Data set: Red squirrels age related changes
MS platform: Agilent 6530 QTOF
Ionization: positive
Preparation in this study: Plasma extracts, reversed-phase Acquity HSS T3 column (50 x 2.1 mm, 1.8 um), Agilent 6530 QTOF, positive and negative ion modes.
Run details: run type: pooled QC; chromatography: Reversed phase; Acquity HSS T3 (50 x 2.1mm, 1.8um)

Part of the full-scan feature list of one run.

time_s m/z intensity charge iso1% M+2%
39 136.027 2.0e4 - - -
40 178.983 3.4e4 1 5 -
40 154.037 3.3e4 - - -
40 249.134 3.0e4 - - -
40 237.158 1.6e4 - - -
43 140.063 3.3e4 - - -
43 257.141 2.0e4 - - -
44 137.027 3.4e4 - - -
44 159.010 3.0e4 - - -
45 236.996 6.4e4 1 7 2
45 162.110 3.2e4 1 10 -
45 451.006 2.0e4 1 15 5
45 249.153 1.8e4 - - -
45 129.016 1.6e4 - - -
45 215.014 3.1e5 1 7 2
45 429.023 2.1e4 1 16 -
45 147.075 2.0e4 - - -
52 135.004 1.6e4 - - -
52 159.025 4.5e4 - - -
53 295.066 1.5e4 1 13 -
53 118.086 6.6e5 1 6 -
53 72.081 5.0e5 1 5 -
56 130.050 8.9e4 - - -
56 204.123 6.9e4 1 10 -
57 130.086 4.9e5 1 7 -
57 84.081 4.0e4 1 6 -
59 160.097 2.7e4 1 10 -
60 150.059 5.0e5 1 6 -
60 133.032 8.0e4 1 7 -
60 104.053 4.5e4 1 5 5
61 291.228 3.7e4 1 16 2
61 169.036 1.7e4 - - -
63 146.118 8.7e5 1 8 1
63 215.017 1.6e5 1 7 2
63 129.017 2.7e4 - - -
64 318.119 2.7e4 1 18 4
66 137.046 3.0e5 1 7 -
67 159.027 4.1e4 1 8 -
67 123.055 1.8e4 - - -
67 295.067 2.1e4 1 14 -
73 130.052 6.3e4 1 7 -
73 922.010 3.8e4 1 20 4
75 129.053 8.1e4 - - -
77 153.041 5.2e4 1 18 4
78 160.097 1.7e4 1 9 -
80 136.075 7.4e4 - - -
80 204.063 1.8e4 - - -
81 182.081 1.0e6 1 10 1
81 165.054 1.6e5 1 10 -
84 307.080 1.9e4 2 24 -
92 132.102 2.9e6 1 7 -
92 86.097 1.3e6 1 5 -
92 559.151 6.6e4 1 25 6
92 291.071 4.7e4 1 13 3
92 154.084 2.5e4 1 9 4
98 134.107 1.9e4 1 5 -
98 445.184 3.8e4 1 26 6
99 218.139 4.0e4 1 10 -
103 131.075 6.8e4 - - -
108 160.076 1.9e4 1 14 -
109 268.104 2.8e4 - - -
110 153.065 6.3e4 - - -
112 284.099 2.3e4 1 14 -
113 137.046 7.1e5 1 6 -
113 269.089 2.8e5 1 12 2
113 537.169 1.1e5 1 23 5
115 162.058 7.4e4 1 10 6
127 141.958 2.0e4 - - -
129 169.047 1.5e4 1 9 -
134 209.092 1.3e5 1 11 5
134 192.066 3.6e4 1 16 -
140 173.078 2.5e4 1 7 -
147 121.051 7.8e4 1 7 -
148 125.986 1.5e4 - - -
154 149.028 2.4e4 1 13 -
154 131.018 1.8e4 - - -
154 166.054 2.9e6 1 10 1
154 120.051 6.2e5 1 9 -
155 188.036 3.4e4 - - -
155 146.086 1.8e4 1 9 -
171 260.093 2.1e4 1 12 7
171 232.154 1.9e4 1 15 3
171 238.111 1.5e4 1 14 5
179 121.051 8.6e4 1 7 -
183 180.063 2.0e4 1 10 -
199 166.084 1.7e4 - - -
203 220.118 8.2e4 1 11 2
203 242.100 4.9e4 1 12 -
212 141.959 2.1e4 - - -
212 157.084 1.7e4 1 10 -
217 169.047 1.7e4 - - -
220 217.105 1.9e4 - - -
221 146.061 1.5e4 - - -
221 205.097 2.4e6 1 14 26
221 188.071 1.1e6 - - -
221 189.070 3.8e5 1 10 1
221 409.187 8.2e4 1 26 52
221 227.079 5.1e4 - - -
222 159.091 1.6e4 - - -
231 139.073 7.9e4 1 7 -
234 157.084 3.1e4 1 9 -
237 220.120 2.7e5 1 13 1
246 304.104 2.2e4 1 15 -
246 309.059 1.4e5 1 13 3
249 244.155 2.0e4 1 13 -
252 247.145 7.6e4 1 17 2
253 187.094 2.2e4 - - -
267 157.083 1.9e4 - - -
269 147.057 2.5e4 1 14 -
275 114.092 2.4e5 1 10 1
275 136.074 1.7e5 1 7 1
275 227.176 4.8e4 1 14 -
275 249.158 3.8e4 1 16 -
280 246.170 2.6e4 1 16 -
283 261.145 1.7e4 1 14 -
295 381.106 1.7e4 1 22 -
296 202.048 3.0e5 1 9 1
296 180.066 2.9e5 1 10 1
296 105.034 8.0e4 1 8 2
297 261.131 1.6e4 1 13 -
310 295.129 1.9e4 1 18 5
316 125.986 3.0e4 - - -
321 263.118 2.5e4 1 18 -
321 261.124 1.8e4 1 24 -
328 121.051 8.9e5 1 7 -
328 139.061 8.3e5 1 8 1
346 194.083 7.0e4 1 11 -
346 216.064 4.6e4 1 12 -
346 76.041 1.7e4 1 4 -
353 183.064 1.5e4 1 10 -
367 305.158 1.6e4 1 12 3
390 160.133 4.7e4 1 9 -
396 251.103 4.7e4 1 17 -
407 197.115 6.9e4 1 10 2
421 216.064 2.6e4 1 12 -
429 349.185 1.6e4 1 16 4
440 196.095 2.5e4 1 10 -
440 174.113 2.2e4 1 11 -
473 208.097 1.6e4 1 15 -
474 227.089 1.8e4 1 11 3
486 247.108 2.0e4 1 14 -
507 197.079 3.4e4 - - -
519 182.565 2.0e4 1 4 -
519 329.139 3.6e5 1 21 3
519 715.273 1.9e5 1 41 12
519 283.134 1.8e5 1 19 -
519 311.129 1.7e5 1 21 3
519 369.132 1.2e5 1 21 3
519 267.138 6.7e4 1 21 -
519 364.176 6.6e4 1 22 -
519 343.155 3.1e4 1 23 6
519 239.143 2.6e4 1 20 -
519 712.263 2.0e4 2 82 -
520 285.149 1.1e5 1 19 3
520 366.126 1.6e4 2 48 -
523 269.137 1.8e4 1 16 -
544 331.155 3.2e4 1 22 4
544 303.160 2.3e4 1 20 -
584 745.348 1.5e4 2 76 -
614 185.115 5.8e4 1 9 -
615 163.133 1.8e4 1 10 -
617 197.079 1.5e4 1 10 -
643 497.143 1.6e4 1 28 9
657 171.102 6.2e4 1 10 -
657 185.117 1.6e4 1 11 -
658 211.094 1.7e5 1 9 1
669 223.095 2.8e4 - - -
679 217.048 3.6e5 1 10 1
679 163.039 1.6e5 1 10 1
679 195.067 4.7e4 1 11 2
747 188.165 1.5e4 1 13 -
758 369.153 1.5e4 1 20 6
830 922.010 2.4e4 1 22 4
843 363.218 1.3e5 1 23 6
843 385.199 4.5e4 1 23 7
862 248.169 2.5e4 - - -
887 358.260 1.6e4 1 21 4
891 192.139 7.7e4 1 14 -
891 214.122 2.2e4 1 14 -
894 141.959 4.2e4 - - -
910 245.079 1.6e4 - - -
913 253.142 6.9e5 1 12 2
913 213.149 3.2e5 1 13 1
913 155.571 7.0e4 2 17 -
913 231.159 5.4e4 1 15 -
913 250.134 5.0e4 2 27 -
913 315.113 3.5e4 - - -
913 248.186 3.3e4 1 16 -
913 499.259 2.8e4 1 25 10
913 483.293 2.0e4 1 30 -
913 195.138 1.5e4 1 15 3
913 331.084 1.5e4 1 20 28
914 135.057 2.6e4 - - -
920 362.254 2.4e4 1 20 -
926 158.154 2.3e4 1 12 -
943 179.107 4.8e4 1 13 2
956 274.184 2.0e4 1 17 6
960 121.051 3.3e4 1 8 -
960 266.173 2.0e4 1 17 -
960 244.191 1.6e4 1 14 -
979 228.196 2.4e4 1 16 3
979 282.205 2.4e4 1 18 2
991 281.212 1.7e4 1 20 4
997 172.977 1.6e4 - - -
998 409.163 3.0e4 1 24 6
999 387.182 1.6e4 1 28 6
1002 323.183 2.0e4 1 20 5
1010 175.112 2.4e4 1 14 -
1021 367.174 2.8e4 1 20 -
1026 245.175 1.8e4 1 19 -
1026 267.158 2.0e5 1 14 -
1026 227.165 3.0e4 1 14 3
1035 325.200 3.0e4 1 18 6
1048 300.200 5.1e4 1 21 6
1048 311.187 1.6e4 1 23 -
1049 333.169 1.9e4 1 20 -
1052 195.102 2.4e5 1 11 1
1052 167.070 2.9e4 1 10 3
1057 386.291 4.3e4 1 25 3
1058 311.220 3.6e4 1 17 3
1058 271.227 2.1e4 1 20 3
1058 390.286 1.8e4 1 24 5
1078 291.157 1.8e4 1 20 -
1081 815.336 2.9e5 2 49 -
1081 815.086 2.7e5 2 84 -
1081 814.837 1.5e5 - - -
1081 824.822 3.5e4 1 20 8
1081 824.573 3.3e4 2 80 -
1081 820.332 2.4e4 - - -
1081 828.565 2.0e4 2 76 -
1082 820.830 4.4e4 2 58 -
1082 820.582 4.0e4 2 94 -
1082 824.323 1.9e4 - - -
1082 825.322 1.7e4 1 24 -
1082 828.316 1.6e4 2 112 -
1090 309.205 2.0e4 - - -
1100 337.106 3.0e4 1 20 3
1104 616.178 1.7e5 1 41 9
1112 538.282 3.2e4 1 34 13
1113 498.290 5.3e4 1 32 11
1113 480.279 2.7e4 1 34 11
1113 554.248 1.6e4 - - -
1115 437.200 1.1e5 1 25 5
1115 459.200 6.9e4 - - -
1115 137.060 3.5e4 1 11 -
1115 454.245 2.9e4 1 26 -
1115 460.211 1.7e4 - - -
1115 404.302 1.6e4 1 26 -
1116 415.213 8.4e4 1 27 5
1116 302.216 6.6e4 1 18 6
1116 432.239 4.0e4 1 29 -
1135 125.987 8.8e4 - - -
1137 84.960 3.2e4 - - -
1140 580.369 3.9e4 1 30 8
1141 249.183 3.8e4 1 16 -
1141 191.180 1.8e4 1 16 -
1157 249.182 3.1e4 1 16 -
1157 191.179 1.6e4 1 18 -
1161 970.932 2.2e4 - - -
1162 849.815 1.7e4 - - -
1162 971.498 1.9e4 - - -
1163 971.217 2.8e4 - - -
1164 971.075 2.7e4 - - -
1164 971.357 2.4e4 - - -
1164 849.938 1.7e4 - - -
1165 850.062 1.5e4 - - -
1166 461.215 4.0e4 1 27 6
1166 439.233 1.8e4 - - -
1166 137.060 1.6e4 1 13 -
1166 418.317 1.4e5 1 22 4
1168 411.178 4.2e4 1 25 5
1168 299.201 1.6e4 1 22 -
1169 969.357 1.8e4 - - -
1171 969.216 2.1e4 - - -
1172 969.076 2.1e4 - - -
1181 503.335 3.0e4 1 31 7
1181 445.332 3.1e4 1 34 7
1183 335.220 2.7e4 1 23 -
1190 337.235 1.6e4 1 22 -
1191 235.170 1.6e4 - - -
1192 261.147 2.3e4 1 16 -
1200 337.235 1.8e4 1 22 -
1201 371.205 1.5e4 1 17 -
1202 481.354 2.6e5 1 30 6
1202 503.335 1.2e5 1 29 6
1202 983.679 6.5e4 1 61 22
1208 261.147 1.7e4 1 17 -
1212 281.173 2.8e4 1 16 -
1215 263.162 4.7e4 1 16 -
1215 335.220 2.0e4 1 23 -
1224 337.236 1.0e5 1 20 3
1225 409.221 2.3e4 1 24 -
1232 421.221 3.1e4 1 23 -
1248 301.142 4.2e4 1 18 -
1251 289.155 6.3e4 1 14 -
1252 267.173 4.9e4 1 14 -
1253 335.126 3.5e4 1 20 3
1253 339.252 2.1e4 1 24 -
1256 935.038 3.0e4 - - -
1256 935.279 2.1e4 - - -
1256 935.378 1.6e4 - - -
1258 279.160 3.1e4 1 18 -
1258 301.142 1.1e5 1 17 3
1258 205.086 1.9e4 1 13 -
1270 970.697 5.6e4 - - -
1270 970.932 4.2e4 - - -
1276 356.280 2.9e4 1 27 -
1277 265.178 2.0e4 1 18 -
1277 339.250 3.6e4 1 21 3
1285 400.342 2.3e4 1 24 -
1288 295.224 1.5e4 1 18 -
1288 269.209 1.6e4 1 17 -
1294 339.195 1.7e4 1 26 -
1295 426.358 3.4e4 1 31 9
1295 277.181 1.6e4 1 18 -
1296 279.232 3.8e4 1 20 4
1296 319.225 5.1e4 1 20 6
1297 317.209 1.8e4 1 19 -
1298 301.216 1.6e4 1 27 -
1299 490.291 3.0e4 1 28 -
1299 468.309 5.2e4 1 25 4
1302 278.638 1.5e4 2 31 -
1303 335.219 6.1e4 1 20 -
1303 295.226 2.5e4 1 20 -
1303 518.325 1.7e5 1 28 6
1303 540.306 9.9e4 1 30 7
1303 278.640 1.6e4 2 30 -
1305 429.297 3.4e4 1 28 -
1306 125.986 6.6e4 - - -
1308 309.205 8.2e4 1 18 -
1308 319.225 6.6e4 1 19 -
1308 297.242 1.6e4 - - -
1309 357.279 2.1e4 1 30 -
1309 415.283 2.0e4 1 27 -
1310 380.257 6.6e4 1 23 4
1310 321.241 1.2e5 1 20 4
1310 343.224 2.9e4 1 22 7
1310 281.247 1.6e4 - - -
1310 581.437 1.6e4 1 39 -
1311 280.159 3.1e4 1 17 -
1311 339.159 3.0e4 1 21 39
1311 361.236 1.6e4 1 31 -
1312 518.325 1.2e6 1 29 6
1312 540.307 5.2e5 1 29 6
1312 278.640 7.7e4 2 30 -
1312 537.298 4.2e4 2 62 -
1313 482.324 1.9e4 1 29 5
1314 476.277 6.8e4 1 26 5
1314 428.373 2.4e4 1 33 7
1315 401.198 2.2e5 1 20 8
1315 379.216 1.0e5 - - -
1315 396.242 4.4e4 1 25 -
1315 779.404 3.6e4 1 40 21
1315 380.226 2.0e4 - - -
1315 301.216 1.6e4 1 20 -
1316 494.325 9.0e4 1 26 6
1316 516.306 4.8e4 1 27 -
1317 373.236 3.3e4 1 22 6
1318 84.960 2.7e4 - - -
1321 520.341 1.3e6 1 30 5
1321 542.324 3.5e5 1 28 -
1321 279.648 8.3e4 2 30 -
1321 539.314 3.6e4 2 59 -
1321 288.634 1.8e4 2 33 -
1321 798.979 1.5e4 2 83 -
1322 544.342 3.6e5 1 30 5
1322 482.326 1.7e5 1 25 5
1323 478.294 9.1e4 1 26 5
1323 566.323 8.6e4 1 31 -
1323 504.307 5.0e4 1 27 6
1323 291.647 2.4e4 2 32 -
1323 500.277 1.9e4 1 26 -
1324 502.294 4.7e4 1 30 -
1324 385.293 1.8e4 1 24 -
1325 279.194 5.6e4 - - -
1325 257.211 1.7e4 1 18 -
1326 429.320 6.8e4 1 25 6
1326 416.375 6.0e4 1 28 -
1326 337.236 3.3e4 1 19 5
1326 143.959 2.2e4 - - -
1326 184.985 1.8e4 1 8 -
1326 321.241 7.9e4 1 19 -
1326 281.247 2.0e4 1 15 -
1327 473.346 7.6e4 1 27 6
1327 468.392 2.4e4 1 32 7
1327 279.648 7.7e4 2 31 -
1327 517.373 3.7e4 - - -
1327 288.634 2.1e4 2 34 -
1327 512.417 1.6e4 1 30 -
1328 542.324 4.6e5 1 28 -
1328 539.314 5.9e4 2 62 -
1328 798.979 2.7e4 2 90 -
1328 548.300 2.1e4 2 61 -
1328 520.342 2.9e6 1 31 6
1330 544.341 7.4e5 1 30 6
1330 568.340 5.8e4 1 32 -
1330 551.314 1.5e4 2 55 -
1330 566.323 7.8e4 1 33 -
1330 997.626 7.3e4 1 53 -
1331 478.295 2.2e5 1 25 5
